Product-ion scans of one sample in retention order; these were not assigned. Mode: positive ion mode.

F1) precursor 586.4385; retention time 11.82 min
161.128 = 9, 165.128 = 9, 264.276 = 11, 362.192 = 21, 418.259 = 17, 474.312 = 100, 475.315 = 32, 530.378 = 37, 531.369 = 17, 586.434 = 20

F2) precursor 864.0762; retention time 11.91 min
283.264 = 33, 311.291 = 30, 312.289 = 12, 371.093 = 9, 438.242 = 9, 853.107 = 10, 853.580 = 23, 861.591 = 18, 862.099 = 17, 864.078 = 100

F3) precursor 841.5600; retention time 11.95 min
89.065 = 8, 283.264 = 73, 284.265 = 18, 311.294 = 45, 578.404 = 8, 830.565 = 16, 837.674 = 10, 839.098 = 22, 839.584 = 9, 841.554 = 100

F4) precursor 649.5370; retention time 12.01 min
137.092 = 6, 194.127 = 6, 280.257 = 6, 341.299 = 6, 345.170 = 8, 481.251 = 5, 548.421 = 6, 588.531 = 6, 647.491 = 8, 649.538 = 100

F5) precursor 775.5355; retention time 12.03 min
164.009 = 8, 184.072 = 100, 385.275 = 11, 460.354 = 7, 597.479 = 7, 715.580 = 8, 731.521 = 8, 733.519 = 17, 772.526 = 9, 775.528 = 13

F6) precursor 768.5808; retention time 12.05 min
120.972 = 15, 164.011 = 14, 184.074 = 100, 312.291 = 10, 625.513 = 13, 628.529 = 11, 709.508 = 27, 725.504 = 14, 727.465 = 11, 768.573 = 23

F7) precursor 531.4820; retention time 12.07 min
99.085 = 10, 117.069 = 8, 125.095 = 9, 179.113 = 7, 194.088 = 7, 219.096 = 6, 253.100 = 6, 473.355 = 7, 529.407 = 8, 531.482 = 100

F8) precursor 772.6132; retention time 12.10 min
146.982 = 11, 164.012 = 9, 184.074 = 100, 185.074 = 8, 195.003 = 18, 283.261 = 8, 311.293 = 10, 631.548 = 9, 715.568 = 9, 727.458 = 6

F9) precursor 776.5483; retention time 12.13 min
164.009 = 9, 184.073 = 100, 389.307 = 13, 716.568 = 8, 721.462 = 11, 731.500 = 9, 734.510 = 10, 773.520 = 8, 774.536 = 18, 776.543 = 22

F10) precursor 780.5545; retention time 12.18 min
146.983 = 46, 184.076 = 49, 337.273 = 31, 389.304 = 72, 597.482 = 24, 598.501 = 20, 640.573 = 20, 721.469 = 58, 722.482 = 23, 780.545 = 100

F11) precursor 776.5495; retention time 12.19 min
146.979 = 12, 164.007 = 20, 184.074 = 100, 283.263 = 13, 311.289 = 9, 361.274 = 10, 385.276 = 9, 721.473 = 11, 732.490 = 10, 774.535 = 12

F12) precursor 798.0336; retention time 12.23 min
138.104 = 19, 184.078 = 57, 283.269 = 47, 284.273 = 21, 311.299 = 38, 729.524 = 22, 794.623 = 39, 795.616 = 29, 796.523 = 37, 798.040 = 100

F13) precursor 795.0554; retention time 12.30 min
184.075 = 100, 283.267 = 65, 311.298 = 40, 606.571 = 14, 732.511 = 22, 735.533 = 15, 737.528 = 14, 786.552 = 13, 792.544 = 34, 792.592 = 34

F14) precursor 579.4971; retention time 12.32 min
93.073 = 7, 178.092 = 6, 263.156 = 7, 282.284 = 9, 285.276 = 6, 294.183 = 6, 349.162 = 7, 517.432 = 8, 519.410 = 6, 579.498 = 100

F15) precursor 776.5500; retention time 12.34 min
120.967 = 13, 146.984 = 10, 164.010 = 29, 184.074 = 100, 185.078 = 9, 269.228 = 8, 311.295 = 9, 597.484 = 21, 774.538 = 23, 776.543 = 14

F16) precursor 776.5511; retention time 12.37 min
145.996 = 17, 164.009 = 16, 184.074 = 100, 283.262 = 16, 385.274 = 23, 721.463 = 18, 731.493 = 16, 774.527 = 27, 774.638 = 18, 776.547 = 16

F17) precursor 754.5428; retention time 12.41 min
146.981 = 15, 184.073 = 100, 337.271 = 11, 339.290 = 9, 363.286 = 9, 389.302 = 9, 571.474 = 12, 572.474 = 15, 695.464 = 13, 752.546 = 10

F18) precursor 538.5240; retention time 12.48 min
100.109 = 4, 252.270 = 7, 256.268 = 6, 264.270 = 100, 265.269 = 20, 281.295 = 11, 282.278 = 49, 283.293 = 6, 299.301 = 5, 495.434 = 4

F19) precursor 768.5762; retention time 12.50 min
120.967 = 6, 164.009 = 11, 184.073 = 100, 563.537 = 6, 625.514 = 5, 707.496 = 9, 709.513 = 21, 710.508 = 10, 726.507 = 5, 768.579 = 16

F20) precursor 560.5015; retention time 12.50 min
197.114 = 7, 210.139 = 7, 262.258 = 11, 271.254 = 6, 385.186 = 7, 388.285 = 7, 477.332 = 7, 498.314 = 6, 560.495 = 100

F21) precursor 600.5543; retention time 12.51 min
95.088 = 9, 121.111 = 15, 151.148 = 8, 195.137 = 11, 246.112 = 7, 257.135 = 9, 279.128 = 7, 309.278 = 100, 310.276 = 12, 353.110 = 7

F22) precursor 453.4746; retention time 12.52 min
186.221 = 45, 187.226 = 4, 209.075 = 2, 214.251 = 24, 215.254 = 5, 229.224 = 3, 242.283 = 34, 243.286 = 4, 265.138 = 3, 453.475 = 100

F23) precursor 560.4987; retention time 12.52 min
151.152 = 7, 163.112 = 6, 167.103 = 6, 181.080 = 7, 239.132 = 7, 309.240 = 5, 503.282 = 6, 518.347 = 5, 525.141 = 5, 560.499 = 100

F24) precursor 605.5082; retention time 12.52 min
111.079 = 5, 139.077 = 6, 151.108 = 4, 233.109 = 5, 249.173 = 4, 309.277 = 5, 310.284 = 5, 387.336 = 4, 534.420 = 4, 605.507 = 100

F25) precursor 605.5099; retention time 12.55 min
139.074 = 4, 183.177 = 4, 237.104 = 3, 281.171 = 4, 293.175 = 4, 298.303 = 4, 341.310 = 4, 545.406 = 4, 602.559 = 4, 605.513 = 100

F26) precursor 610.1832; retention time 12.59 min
167.056 = 48, 239.095 = 73, 240.093 = 14, 281.047 = 14, 285.007 = 23, 299.061 = 45, 355.070 = 100, 356.068 = 44, 357.068 = 21, 418.996 = 14

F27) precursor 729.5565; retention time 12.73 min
146.980 = 23, 184.073 = 100, 337.270 = 37, 338.274 = 14, 339.285 = 67, 340.292 = 19, 544.505 = 11, 589.543 = 9, 668.496 = 15, 669.439 = 14

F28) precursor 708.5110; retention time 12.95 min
184.074 = 100, 185.075 = 9, 495.269 = 28, 551.329 = 50, 552.330 = 27, 607.385 = 50, 608.389 = 27, 609.396 = 11, 663.452 = 46, 664.445 = 17

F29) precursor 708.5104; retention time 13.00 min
184.075 = 18, 495.266 = 58, 496.268 = 15, 551.327 = 87, 552.331 = 29, 607.390 = 100, 608.394 = 39, 663.453 = 72, 664.455 = 36, 665.459 = 11

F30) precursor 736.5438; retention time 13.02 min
184.072 = 100, 185.079 = 16, 495.257 = 7, 551.321 = 7, 663.446 = 14, 664.446 = 10, 667.521 = 6, 668.543 = 7, 681.467 = 6, 734.572 = 10

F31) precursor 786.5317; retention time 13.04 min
122.098 = 7, 123.091 = 11, 124.088 = 44, 125.082 = 20, 126.087 = 5, 184.074 = 100, 185.078 = 10, 607.386 = 6, 663.450 = 7, 784.578 = 9

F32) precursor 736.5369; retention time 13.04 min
184.073 = 100, 196.101 = 11, 481.286 = 11, 551.333 = 19, 552.334 = 14, 599.498 = 11, 608.378 = 17, 664.450 = 16, 667.523 = 12, 693.478 = 12

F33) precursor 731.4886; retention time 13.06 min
184.072 = 100, 337.272 = 6, 339.285 = 32, 340.299 = 5, 392.307 = 5, 589.560 = 5, 607.383 = 8, 686.435 = 31, 687.443 = 35, 688.447 = 10

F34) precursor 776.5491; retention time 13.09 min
113.072 = 12, 164.009 = 17, 184.073 = 100, 597.484 = 28, 607.386 = 14, 663.449 = 18, 721.476 = 31, 731.486 = 13, 774.534 = 17, 776.550 = 16

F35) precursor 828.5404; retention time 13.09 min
124.090 = 9, 163.096 = 9, 165.108 = 18, 165.136 = 8, 166.098 = 100, 167.096 = 10, 184.078 = 39, 389.323 = 7, 826.575 = 8, 826.672 = 9

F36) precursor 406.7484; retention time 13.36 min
163.021 = 17, 184.074 = 25, 269.056 = 11, 327.164 = 21, 333.155 = 17, 335.165 = 100, 336.168 = 30, 345.194 = 11, 351.166 = 27, 353.171 = 28

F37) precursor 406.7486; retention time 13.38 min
163.015 = 70, 237.054 = 21, 285.180 = 19, 327.161 = 27, 331.159 = 19, 333.162 = 47, 335.166 = 100, 347.190 = 39, 353.173 = 57, 357.241 = 21

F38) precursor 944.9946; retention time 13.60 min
235.991 = 46, 251.060 = 57, 672.251 = 49, 738.913 = 43, 786.158 = 51, 837.933 = 55, 842.521 = 41, 864.604 = 59, 905.673 = 72, 944.992 = 100

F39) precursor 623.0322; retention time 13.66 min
204.888 = 49, 351.962 = 42, 448.244 = 32, 485.278 = 40, 496.050 = 32, 497.675 = 40, 512.803 = 38, 514.919 = 33, 540.004 = 100, 623.041 = 68

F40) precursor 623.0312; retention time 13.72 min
309.958 = 52, 354.267 = 52, 401.963 = 42, 415.968 = 43, 438.034 = 47, 475.997 = 40, 477.974 = 78, 540.009 = 100, 558.011 = 68, 623.028 = 85

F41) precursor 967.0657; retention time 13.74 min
180.972 = 9, 223.123 = 11, 643.198 = 11, 759.199 = 9, 783.104 = 9, 788.135 = 10, 858.625 = 11, 922.007 = 100, 922.155 = 12, 923.036 = 12

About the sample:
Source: Homo sapiens
MS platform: maXis
Study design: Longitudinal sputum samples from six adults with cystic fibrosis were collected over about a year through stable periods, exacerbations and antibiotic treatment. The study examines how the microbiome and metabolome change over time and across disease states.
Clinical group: cystic fibrosis
Method: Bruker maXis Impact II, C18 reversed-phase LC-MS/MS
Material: sputum
Extract: ethyl acetate and methanol
Study: Longitudinal CF Sputum Samples
